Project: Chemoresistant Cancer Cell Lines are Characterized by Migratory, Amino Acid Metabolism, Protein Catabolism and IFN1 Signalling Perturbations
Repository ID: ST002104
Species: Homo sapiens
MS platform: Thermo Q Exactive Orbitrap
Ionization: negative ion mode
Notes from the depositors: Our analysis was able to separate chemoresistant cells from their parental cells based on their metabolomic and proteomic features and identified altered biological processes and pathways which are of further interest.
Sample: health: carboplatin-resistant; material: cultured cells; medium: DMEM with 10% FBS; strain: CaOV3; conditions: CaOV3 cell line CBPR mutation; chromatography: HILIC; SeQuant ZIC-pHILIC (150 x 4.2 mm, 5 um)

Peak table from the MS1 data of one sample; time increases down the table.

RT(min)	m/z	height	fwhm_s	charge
10.54	316.7262	5.0e6	13	-
10.54	229.9286	4.4e6	33	-
10.54	89.0187	1.7e6	24	-
10.54	295.7676	7.4e5	5	-
10.54	238.7557	7.4e5	5	-
10.56	401.6628	2.0e6	20	-
10.56	496.7276	8.6e5	15	-
10.56	476.6260	5.8e5	8	-
10.57	127.9963	2.2e6	19	-
10.59	150.0108	8.6e5	6	-
10.60	323.8318	1.1e6	21	-
10.60	183.1388	7.5e5	34	-
10.60	366.7863	7.2e5	5	-
10.62	168.0274	1.7e6	34	-
10.62	151.0204	1.7e6	26	-
10.62	221.8114	7.5e5	12	-
10.62	214.7978	6.7e5	5	-
10.62	213.0208	6.2e5	14	-
10.63	187.0721	1.3e6	11	-
10.65	128.0553	3.3e6	8	-
10.65	452.0658	1.7e6	16	1
10.65	278.1240	1.1e6	17	-
10.66	119.0348	1.1e6	39	-
10.66	363.0415	1.1e6	19	-
10.68	229.7906	8.6e5	14	-
10.69	223.8097	5.7e5	11	-
10.71	130.0723	1.7e6	8	-
10.71	320.0436	1.3e6	10	-
10.71	245.1137	9.0e5	7	-
10.71	278.7974	7.7e5	24	-
10.72	322.0419	7.9e5	5	-
10.74	130.0951	2.3e6	14	-
10.74	210.0110	7.3e5	9	-
10.74	363.0164	6.9e5	9	-
10.75	323.0231	2.3e6	14	-
10.75	407.8480	7.4e5	14	-
10.77	255.9813	3.8e6	12	-
10.77	178.0718	3.3e6	14	-
10.77	318.9160	1.9e6	14	-
10.77	214.0695	1.5e6	14	-
